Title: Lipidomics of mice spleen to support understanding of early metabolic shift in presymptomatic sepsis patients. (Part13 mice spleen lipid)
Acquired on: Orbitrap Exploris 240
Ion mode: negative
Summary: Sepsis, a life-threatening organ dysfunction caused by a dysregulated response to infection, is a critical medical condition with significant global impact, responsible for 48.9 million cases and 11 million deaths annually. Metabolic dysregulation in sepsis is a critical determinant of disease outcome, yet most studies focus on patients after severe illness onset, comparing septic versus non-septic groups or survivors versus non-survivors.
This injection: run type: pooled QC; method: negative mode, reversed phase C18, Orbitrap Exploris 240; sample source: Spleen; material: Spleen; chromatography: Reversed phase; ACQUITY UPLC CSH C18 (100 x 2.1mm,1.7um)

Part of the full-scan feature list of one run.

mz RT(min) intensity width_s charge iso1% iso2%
595.101 4.04 4.2e7 5 1 57 41
731.066 4.04 2.9e6 4 1 62 48
641.107 4.04 2.9e6 4 1 52 40
803.104 4.04 2.8e6 4 1 81 68
505.051 4.04 2.2e6 5 1 46 28
721.127 4.05 2.8e6 5 1 63 80
817.502 4.06 2.1e6 5 1 56 18
818.065 4.12 5.6e6 3 1 64 87
828.094 4.12 3.5e6 3 1 70 54
808.036 4.12 2.7e6 5 1 70 107
223.028 4.13 2.8e6 4 - - -
739.156 4.16 5.9e6 5 1 58 40
758.080 4.16 2.6e6 5 1 57 68
748.052 4.17 3.4e6 5 1 58 95
799.141 4.27 2.8e6 5 1 68 52
818.066 4.27 1.9e6 5 1 69 87
793.502 4.29 2.8e6 5 1 46 13
916.007 4.38 3.6e6 7 1 63 52
914.009 4.38 3.1e6 7 1 73 -
905.113 4.39 2.9e6 7 1 77 60
803.105 4.40 2.7e6 7 - - -
804.105 4.40 2.3e6 6 1 80 43
743.139 4.42 4.0e7 5 1 70 58
671.099 4.42 1.6e7 8 1 63 46
831.113 4.42 3.0e6 10 1 77 71
875.142 4.42 2.3e6 10 1 66 53
202.079 4.42 2.0e6 9 1 12 -
850.037 4.43 3.5e6 10 1 67 90
769.502 4.43 3.1e6 5 1 45 11
860.065 4.43 2.0e6 9 1 78 65
755.096 4.45 1.0e7 5 1 61 44
763.992 4.45 5.5e6 6 1 62 99
774.021 4.45 4.7e6 5 1 58 73
206.973 4.67 2.6e6 15 - - -
902.113 4.73 2.1e6 12 - - -
797.164 4.75 3.6e6 7 1 43 22
803.196 4.76 2.5e8 5 1 73 62
239.060 4.76 2.0e8 5 - - -
223.028 4.76 7.9e7 5 - - -
313.078 4.76 3.6e7 5 1 21 13
240.059 4.76 2.7e7 5 1 9 6
387.097 4.76 2.1e7 5 1 34 19
241.056 4.76 1.9e7 5 - - -
793.168 4.76 1.2e7 7 1 79 97
224.027 4.76 1.1e7 5 1 7 6
225.025 4.76 9.0e6 5 - - -
829.193 4.76 4.2e6 6 1 82 57
876.158 4.76 4.0e6 12 - - -
297.047 4.76 3.7e6 5 1 21 9
820.186 4.76 2.5e6 8 1 64 58
202.079 4.77 9.2e6 5 1 12 -
203.087 4.77 3.5e6 5 - - -
873.159 4.81 1.2e7 12 1 75 59
892.084 4.85 4.4e6 7 1 72 91
884.053 4.86 5.7e6 14 1 62 51
882.055 4.86 4.9e6 14 1 74 -
789.144 4.93 4.4e7 5 1 75 61
671.099 4.93 2.9e7 5 1 62 46
743.139 4.93 2.6e7 5 1 70 58
905.113 4.93 6.3e6 5 1 69 53
916.007 4.93 5.2e6 6 1 62 48
914.009 4.93 4.4e6 6 1 75 -
924.037 4.93 2.8e6 6 1 69 89
905.978 4.93 1.9e6 5 1 56 52
563.129 5.15 3.3e6 4 1 51 33
695.130 5.16 7.2e6 7 1 54 34
714.054 5.16 4.6e6 7 1 54 64
704.026 5.16 3.1e6 8 1 53 97
724.083 5.16 2.2e6 6 1 59 38
795.517 5.16 2.1e6 6 1 48 14
789.144 5.18 3.6e6 5 1 76 60
409.311 5.19 2.9e6 5 1 29 5
870.001 5.30 1.0e7 6 1 57 49
743.139 5.31 1.3e8 5 1 71 60
779.115 5.31 1.2e7 6 1 73 88
806.134 5.31 9.3e6 7 1 66 59
857.131 5.31 9.1e6 7 1 70 -
859.109 5.31 8.3e6 7 1 82 70
868.003 5.31 8.0e6 6 1 70 -
789.144 5.31 3.9e6 6 1 66 57
202.079 5.31 3.5e6 6 1 12 -
878.032 5.32 1.2e7 7 1 74 84
888.061 5.32 3.2e6 6 1 90 63
771.517 5.35 3.6e6 7 1 48 15
893.155 5.43 8.4e6 5 1 87 77
813.174 5.43 7.0e6 6 1 66 48
832.099 5.43 3.2e6 6 1 65 74
803.105 5.43 2.4e6 5 1 71 63
822.070 5.44 4.3e6 7 1 64 108
857.518 5.54 4.0e6 6 1 49 14
743.139 5.56 2.5e7 5 1 75 60
878.032 5.56 8.7e6 6 1 77 91
859.105 5.56 7.6e6 6 1 76 62
857.132 5.56 3.5e6 6 1 70 -
888.061 5.56 3.4e6 6 1 67 56
806.135 5.56 2.4e6 5 1 69 56
870.001 5.57 5.5e6 6 1 60 52
868.003 5.57 4.8e6 5 1 80 -
779.115 5.57 3.1e6 6 1 65 86
1009.128 5.68 2.2e6 7 1 84 73
1028.049 5.68 2.2e6 6 1 85 109
893.155 5.69 5.4e6 7 1 81 78
883.533 5.70 3.0e6 7 1 52 17
206.973 5.72 1.9e6 46 - - -
743.139 5.74 3.2e6 5 1 75 47
829.115 5.75 2.7e6 6 1 65 56
803.105 5.84 3.8e6 8 1 78 63
1009.126 5.84 3.6e6 7 1 81 73
1028.049 5.84 3.6e6 7 1 88 108
1020.018 5.84 2.6e6 6 1 68 56
893.155 5.85 1.1e7 7 1 87 75
1007.148 5.85 2.1e6 8 1 90 -
769.148 5.88 2.7e6 6 1 64 47
780.042 5.88 2.0e6 5 1 54 44
859.105 5.97 8.1e6 7 1 75 62
806.135 5.97 3.1e6 7 1 66 54
789.144 5.98 2.1e7 5 1 73 60
743.139 5.98 2.0e7 6 1 69 57
870.001 5.98 8.5e6 7 1 59 47
857.131 5.98 7.7e6 7 1 69 -
779.115 5.98 6.9e6 7 1 68 88
868.003 5.98 6.8e6 7 1 77 -
800.544 5.98 2.0e6 11 1 50 15
888.061 5.98 1.9e6 6 1 79 54
878.032 5.99 7.0e6 7 1 77 89
845.146 6.07 3.2e6 4 1 71 57
856.040 6.07 2.4e6 4 1 60 48
854.042 6.07 2.1e6 3 1 71 -
797.165 6.08 5.8e6 4 1 62 49
746.169 6.08 2.2e6 4 1 62 51
719.149 6.09 2.3e6 5 1 69 79
850.560 6.10 5.5e6 7 1 51 16
968.101 6.10 4.5e6 13 1 57 44
967.103 6.10 4.2e6 4 - - -
966.103 6.10 4.0e6 14 - - -
729.177 6.11 1.1e8 5 1 65 54
521.082 6.11 1.6e7 5 1 48 33
611.133 6.11 1.2e7 5 1 51 36
593.122 6.11 3.5e6 5 1 61 42
976.133 6.11 2.6e6 11 1 81 80
947.177 6.12 1.1e7 12 - - -
949.177 6.12 7.6e6 12 1 56 31
240.059 6.16 1.9e7 6 1 8 -
867.186 6.16 1.2e7 8 1 75 94
202.079 6.16 5.8e6 8 1 14 -
896.204 6.16 2.5e6 8 1 43 24
203.087 6.16 2.2e6 8 - - -
877.215 6.17 2.3e8 6 1 84 73
239.060 6.17 1.4e8 6 - - -
313.078 6.17 6.4e7 6 1 22 13
223.028 6.17 5.9e7 6 - - -
241.056 6.17 1.4e7 6 - - -
224.027 6.17 7.6e6 6 1 8 -
387.097 6.17 5.6e6 6 1 38 20
893.154 6.18 6.4e6 6 1 76 80
225.025 6.18 5.9e6 6 - - -
297.047 6.18 5.6e6 6 - - -
958.072 6.18 5.3e6 14 1 69 -
956.073 6.18 4.0e6 14 - - -
903.211 6.18 3.7e6 7 1 89 80
939.161 6.18 2.9e6 7 1 89 85
894.205 6.19 3.2e6 8 - - -
895.206 6.19 2.9e6 9 - - -
948.178 6.21 8.3e6 12 - - -
957.074 6.24 3.1e6 15 - - -
729.178 6.31 1.7e8 7 1 67 52
593.122 6.31 7.3e7 7 1 55 41
683.172 6.31 3.2e7 7 1 67 51
719.149 6.31 2.0e7 7 1 61 79
746.167 6.31 6.6e6 8 1 64 57
611.132 6.31 4.1e6 7 1 52 37
797.165 6.32 1.1e7 9 1 67 -
799.142 6.32 8.1e6 6 1 69 55
808.037 6.32 6.3e6 7 1 61 102
820.064 6.32 5.3e6 8 1 61 37
521.082 6.32 5.2e6 7 1 54 37
819.066 6.32 4.5e6 8 - - -
826.560 6.35 4.5e6 8 1 49 17
817.157 6.35 4.2e6 6 - - -
818.158 6.35 3.7e6 6 1 73 42
893.155 6.35 3.1e6 6 1 71 67
727.108 6.35 2.1e6 6 - - -
818.065 6.36 6.6e6 8 - - -
828.094 6.36 2.2e6 8 1 72 53
810.034 6.53 9.9e6 7 1 55 41
808.037 6.53 8.5e6 7 1 64 -
747.168 6.53 4.4e6 8 - - -
799.138 6.54 1.8e7 8 1 67 58
818.065 6.54 1.7e7 8 1 78 86
755.174 6.54 2.5e6 8 1 60 58
828.094 6.55 9.2e6 9 1 72 -
729.177 6.55 9.0e6 8 1 68 50
641.126 6.55 8.0e6 6 - - -
593.170 6.55 5.2e6 6 1 51 -
521.082 6.55 4.3e6 6 1 42 34
593.184 6.55 3.9e6 7 - - -
748.166 6.55 3.9e6 8 1 49 27
594.184 6.55 2.5e6 7 - - -
831.092 6.55 2.4e6 9 - - -
719.148 6.56 1.5e7 8 1 66 87
